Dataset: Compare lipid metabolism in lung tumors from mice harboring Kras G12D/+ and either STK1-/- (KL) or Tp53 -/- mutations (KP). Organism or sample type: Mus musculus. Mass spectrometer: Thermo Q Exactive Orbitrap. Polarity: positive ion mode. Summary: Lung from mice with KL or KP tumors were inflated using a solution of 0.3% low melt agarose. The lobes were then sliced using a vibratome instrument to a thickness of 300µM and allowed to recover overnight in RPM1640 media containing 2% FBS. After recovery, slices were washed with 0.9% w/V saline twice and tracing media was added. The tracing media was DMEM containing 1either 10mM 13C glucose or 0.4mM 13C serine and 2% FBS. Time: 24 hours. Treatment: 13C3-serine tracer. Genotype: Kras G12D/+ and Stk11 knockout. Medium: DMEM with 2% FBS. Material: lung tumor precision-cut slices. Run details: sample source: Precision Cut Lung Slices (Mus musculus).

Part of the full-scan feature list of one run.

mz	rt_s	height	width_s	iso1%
1461.105	735	1.5e7	8	54
1552.167	735	9.2e6	7	-
1520.162	736	1.8e8	5	93
1486.116	736	3.2e7	6	73
818.605	736	1.0e7	8	55
1451.064	736	8.2e6	7	59
760.585	737	2.2e9	8	46
726.543	737	1.8e8	7	44
1478.115	737	1.0e7	5	80
1510.119	738	1.3e7	8	81
1571.181	738	1.3e7	5	-
750.543	739	1.3e8	7	47
718.538	739	1.2e8	6	42
540.535	740	3.1e7	5	-
733.622	740	2.5e7	5	51
702.543	740	2.3e7	6	41
521.456	740	1.0e7	5	41
1508.162	740	9.8e6	5	89
1554.182	740	8.2e6	5	91
556.493	740	7.7e6	6	30
748.585	740	1.2e8	10	44
542.541	740	3.3e7	5	30
541.538	740	2.3e7	5	-
783.637	740	1.5e7	6	55
794.605	741	1.2e8	5	52
1594.178	741	1.2e7	5	100
873.764	741	8.8e6	9	-
870.754	741	8.0e6	13	60
752.559	742	6.6e7	5	44
732.589	742	8.0e6	7	48
834.600	743	3.4e8	5	54
803.631	743	3.2e7	5	48
944.770	743	1.4e7	14	66
1568.162	743	1.2e7	4	90
947.780	743	1.9e7	17	65
630.509	743	9.0e6	4	46
792.553	744	2.2e8	5	52
714.618	744	1.1e7	15	53
1570.177	744	1.3e7	12	-
1544.162	745	1.5e7	5	89
810.600	745	7.3e8	6	52
1620.194	745	1.7e7	4	105
1596.194	746	2.2e7	5	90
1572.191	746	1.2e7	7	84
1578.145	746	1.2e7	5	95
721.581	747	9.7e6	3	-
786.600	747	5.7e8	7	49
1528.168	747	3.5e7	5	95
1554.143	747	1.1e7	5	110
768.553	748	4.0e8	7	48
1504.168	748	4.0e7	5	94
1486.120	748	1.7e7	5	92
1452.136	748	1.5e7	7	95
1536.098	748	1.2e7	5	92
1478.153	748	1.0e7	6	97
718.574	748	1.1e9	6	46
809.653	748	6.8e7	9	51
1436.142	748	5.0e7	5	84
770.605	748	1.5e7	11	54
1506.178	749	2.4e7	7	85
738.542	749	8.5e6	7	50
744.553	750	1.0e8	7	46
582.509	750	1.7e7	6	41
547.472	750	1.2e7	7	37
676.527	750	5.7e7	6	42
1438.155	750	5.4e7	6	87
812.653	750	1.3e7	15	57
1488.131	750	1.2e7	6	67
1531.186	750	8.7e6	9	-
1454.150	751	1.6e7	8	-
656.524	751	7.7e6	6	42
1480.165	751	7.7e6	17	-
720.589	752	1.2e9	7	43
1440.170	752	5.4e7	6	82
836.616	754	5.8e7	7	52
794.569	754	3.8e7	6	55
678.544	754	1.3e7	5	36
1455.155	754	1.3e7	7	-
742.572	754	1.1e7	7	44
737.584	754	1.4e7	5	41
774.600	755	3.1e7	7	49
730.540	755	7.4e6	5	56
779.631	755	5.8e7	6	46
550.628	755	1.2e7	10	41
744.590	756	8.8e7	6	45
632.524	756	1.2e7	5	45
829.647	757	1.9e7	6	53
702.543	757	2.0e8	6	44
794.605	757	4.3e7	6	55
753.561	758	9.9e7	6	-
608.524	758	2.4e7	6	37
573.487	759	1.1e7	6	39
746.605	759	3.3e8	6	45
706.539	759	2.9e7	7	49
663.453	761	1.6e8	5	47
812.616	761	1.1e8	6	51
704.559	761	4.9e7	5	50
770.569	761	3.2e7	6	50
818.605	761	1.9e7	5	52
680.480	761	1.6e7	6	47
796.621	761	1.0e8	5	49
759.637	761	7.6e7	5	47
776.558	762	1.3e8	5	49
754.575	762	5.5e7	5	49
682.540	762	2.7e7	6	45
548.540	763	9.2e6	5	44
566.550	763	7.5e6	5	48
1524.194	765	3.7e7	5	87
720.555	765	1.4e7	7	46
762.600	765	9.7e8	7	47
794.708	765	2.0e7	6	49
784.582	765	1.3e7	8	47
820.621	766	2.1e7	7	52
1514.152	766	1.0e7	6	90
752.559	767	1.9e8	7	-
778.574	767	3.9e7	12	49
658.540	768	2.1e7	6	47
770.605	768	9.6e6	9	51
558.509	768	1.7e8	5	36
728.559	768	2.7e7	9	52
541.482	768	1.7e7	5	35
732.590	768	8.2e6	14	-
523.472	769	3.6e8	5	37
849.764	769	3.9e7	16	56
563.464	769	1.1e7	5	32
581.599	769	7.8e6	5	39
846.754	769	3.0e7	15	56
822.636	769	1.4e7	14	50
785.653	770	1.1e8	10	52
634.540	770	2.8e7	5	38
754.574	771	5.7e7	6	47
697.365	771	4.8e7	5	36
772.621	771	2.0e7	10	58
746.569	772	1.3e8	6	49
788.616	772	5.3e8	6	48
1576.225	772	1.2e7	5	97
838.631	774	7.4e7	12	50
796.585	774	6.6e7	6	49
1599.277	774	1.3e7	5	100
811.668	776	1.2e9	8	52
1622.330	776	1.0e7	5	119
833.650	777	1.9e7	8	56
761.653	777	1.5e7	7	59
549.487	778	2.4e8	6	38
584.524	778	1.8e8	7	40
567.498	778	1.5e7	7	41
570.573	778	1.3e7	5	33
568.566	778	1.0e7	5	-
569.569	778	9.3e6	5	-
589.480	779	1.1e7	6	39
831.694	780	1.5e7	7	58
972.734	780	1.4e7	6	63
658.540	781	2.2e8	5	47
641.514	781	2.7e7	5	46
663.495	781	1.5e7	5	42
623.503	781	1.2e7	5	53
616.530	782	3.5e7	5	45
787.669	782	2.5e7	7	55
773.653	782	1.3e7	7	44
772.585	782	8.3e6	8	46
814.631	782	5.3e7	9	-
815.635	784	2.7e7	9	26
757.707	784	1.2e7	10	52
799.668	785	4.7e7	13	52
776.616	785	8.0e6	8	48
634.540	787	2.4e8	6	44
617.513	787	5.5e7	5	44
599.503	787	3.1e7	6	43
639.495	787	1.9e7	6	40
837.684	787	1.4e7	8	53
822.600	788	1.1e7	7	56
746.605	789	4.0e7	7	45
864.647	789	1.5e7	7	57
572.525	789	1.2e7	6	37
684.556	789	4.5e7	6	49
644.597	789	3.2e7	6	46
626.587	789	2.3e7	6	48
537.488	789	2.1e7	5	36
610.540	790	3.7e8	5	41
899.780	790	1.5e7	21	57
974.799	790	1.3e7	18	-
897.773	790	7.5e6	20	44
575.503	790	2.0e8	5	41
924.783	790	3.4e7	24	-
615.495	790	3.0e7	5	42
593.514	790	1.6e7	6	39
874.767	790	1.1e7	16	-
822.636	790	8.3e6	11	56
840.647	792	1.5e7	10	-
971.789	792	1.2e7	17	42
925.786	792	1.0e7	23	-
748.621	793	3.8e7	8	48
816.694	793	2.9e7	6	24
973.795	793	2.1e7	18	-
565.566	793	1.4e7	6	40
730.574	794	2.6e7	7	43
660.556	795	7.9e7	6	46
923.780	795	5.8e7	23	-
780.590	795	4.4e7	11	53
921.773	795	3.7e7	21	39
970.785	795	1.7e7	17	-
643.529	795	1.4e7	5	45
824.652	796	4.6e7	7	53
920.770	797	5.5e7	21	-
873.764	797	1.9e7	16	-
603.571	797	1.4e7	5	38
896.770	797	1.2e7	19	-
870.754	797	1.1e7	16	60
784.666	798	2.0e7	5	57
568.534	798	1.4e7	4	34
848.615	798	8.2e6	5	56
636.556	798	7.5e7	5	41
690.618	798	1.5e7	17	51
601.519	799	2.8e7	5	44
804.590	799	1.5e7	5	50
774.637	799	1.5e7	6	54
890.663	799	1.0e7	5	58
809.650	800	1.3e7	4	50
787.668	801	6.2e8	5	53
810.682	801	2.6e7	5	48
771.637	802	9.6e6	7	47
1600.345	803	1.5e7	5	101
813.684	804	1.8e9	9	54
1626.361	804	6.0e7	5	110
822.739	805	2.1e7	8	49
817.695	806	1.2e7	9	15
835.665	806	3.0e7	16	54
790.632	807	1.0e7	8	57
627.641	808	1.5e7	5	45
609.630	808	1.3e7	5	41
866.663	810	1.3e7	14	-
646.598	810	1.0e7	5	40
1160.002	811	2.0e7	5	72
651.553	811	8.1e6	5	40
551.503	811	1.2e9	6	39
586.540	811	7.8e8	6	40
569.513	811	6.3e7	5	37
591.495	811	6.0e7	6	35
607.469	811	1.2e7	6	40
611.560	811	1.1e7	5	36
817.650	811	9.8e6	10	26
600.519	812	7.8e6	6	-
824.652	813	8.5e6	8	-
509.493	813	2.8e7	5	39
527.503	814	2.1e7	5	36
544.530	814	1.2e7	6	39
725.396	814	4.3e7	5	35
816.647	814	1.8e7	10	-
620.597	816	1.8e7	6	44
602.587	816	1.5e7	6	45
974.750	816	1.4e7	6	63
839.700	817	5.6e7	7	-
899.780	818	8.6e7	18	58
840.703	818	3.0e7	7	33
642.545	819	1.4e8	6	45
896.770	819	5.8e7	20	62
625.519	819	3.4e7	6	44
647.500	819	1.0e7	5	43
617.511	820	1.6e7	6	43
595.529	820	1.4e7	6	41
612.556	821	2.3e8	6	40
577.519	821	2.0e8	6	38
789.684	821	8.4e7	7	69
668.595	821	2.1e7	6	46
598.604	821	9.5e6	5	37
646.613	822	2.3e8	6	47
628.602	822	1.6e8	6	48
662.571	822	2.0e7	6	39
842.663	822	1.8e7	9	48
626.535	822	9.1e6	7	-
535.508	823	1.3e7	7	41
553.519	823	1.3e7	7	37
570.545	823	1.2e7	7	42
815.699	824	3.0e8	7	63
837.681	824	1.2e7	8	54
801.684	825	1.3e8	8	53
618.545	826	1.4e8	6	40
601.519	826	6.0e7	6	42
686.571	826	5.0e7	6	48
623.501	826	8.2e6	7	49
627.534	827	1.1e8	6	44
609.524	827	1.3e7	6	41
700.550	827	8.6e6	6	48
644.561	827	3.7e8	6	46
649.516	828	4.2e7	6	45
655.602	828	1.9e7	6	44
666.639	828	1.3e7	6	41
850.631	828	1.1e7	6	48
827.699	829	1.8e7	9	54
594.545	831	1.2e7	6	40
892.679	832	1.3e7	7	53
662.571	833	9.9e7	6	47
645.545	833	1.8e7	5	52
667.526	833	1.2e7	5	43
625.516	834	1.9e7	6	42
620.561	835	1.1e8	6	44
585.524	835	9.1e6	6	42
603.534	835	8.9e7	8	43
629.550	835	3.6e7	6	44
868.679	835	1.2e7	9	58
949.795	836	3.4e7	19	-
670.576	836	7.4e6	6	50
638.572	836	6.7e7	10	44
652.550	837	2.3e7	6	45
743.686	837	1.1e7	10	54
643.527	837	7.4e6	8	42
950.799	837	2.1e7	18	-
947.789	838	1.7e7	21	40
596.561	839	2.6e7	6	41
561.524	839	1.1e7	6	40
579.534	839	1.4e7	6	41
648.629	840	6.6e7	5	-
650.635	840	5.1e7	5	38
649.632	840	4.8e7	5	-
946.785	840	2.8e7	20	-
688.587	840	1.2e7	6	47
593.598	841	1.2e7	6	42
834.679	842	1.1e7	5	59
646.577	843	8.9e7	5	47
875.780	843	7.5e7	11	56
812.697	843	7.1e7	5	55
872.770	843	6.9e7	10	62
794.686	843	1.9e7	5	64
651.532	843	1.2e7	4	47
631.603	844	1.8e7	5	39
803.700	845	1.5e7	5	61
681.618	845	7.6e6	6	43
1630.392	849	2.9e7	6	107
815.700	849	1.3e9	9	55
837.681	849	3.8e7	9	54
841.715	852	3.8e7	9	56
622.613	853	8.2e7	5	54
604.602	853	7.3e7	5	49
799.749	854	1.2e7	16	55
537.524	855	6.1e7	6	41
555.534	856	6.4e7	5	40
637.662	856	2.0e7	5	42
655.672	856	2.7e7	6	48
570.545	858	9.4e6	6	33
648.629	858	3.5e8	7	50
630.618	858	2.8e8	6	48
670.610	858	2.7e7	8	45
1296.251	858	1.1e7	5	107
1318.233	859	1.2e7	5	86
844.678	862	1.2e7	16	52
814.713	862	1.1e7	6	-
579.534	862	1.4e8	6	41
614.572	862	1.0e8	5	42
619.527	862	1.3e7	5	39
597.545	862	7.5e6	5	36
927.802	864	9.1e6	18	-
628.551	865	4.1e7	6	45
753.428	865	4.5e7	6	36
537.524	866	2.0e8	6	40
555.534	866	1.5e8	6	40
572.561	866	1.2e8	6	37
577.516	866	2.9e7	6	34
769.701	866	1.1e7	19	49
646.577	867	1.3e7	6	47
631.566	867	1.2e7	5	45
925.795	869	4.4e7	18	60
922.786	869	3.3e7	18	64
666.618	869	2.2e7	16	49
843.717	869	1.6e7	12	49
840.705	869	8.5e6	12	-
670.577	870	7.9e6	6	51
674.644	871	1.4e7	7	49
870.694	872	9.0e6	23	-
817.715	872	1.2e8	9	70
626.635	872	1.1e8	6	37
624.629	872	6.8e7	6	-
625.632	872	6.6e7	6	-
656.633	872	9.2e6	7	52
918.694	872	8.0e6	8	51
640.587	873	4.1e7	7	46
605.550	874	3.3e7	6	43
632.634	874	1.5e7	8	44
690.603	874	1.0e7	7	46
852.647	875	1.2e7	6	59
598.577	876	2.4e7	7	40
668.655	876	1.2e7	6	47
654.566	876	3.9e7	6	47
581.550	876	2.1e7	6	39
563.540	876	2.1e7	6	37
648.593	877	2.4e7	6	46
631.566	877	1.1e7	8	43
650.644	878	1.2e8	6	-
652.651	878	1.0e8	6	37
651.648	878	9.0e7	6	-
829.715	879	2.3e7	8	53
728.582	879	3.4e7	6	50
636.629	880	3.4e7	6	51
618.618	880	2.8e7	6	48
646.577	880	1.2e7	6	44
894.695	880	1.4e7	8	58
672.592	881	1.7e7	7	50
704.582	888	2.3e7	7	45
680.582	893	5.6e7	6	45
902.798	894	2.0e7	18	-
898.783	895	5.3e7	21	-
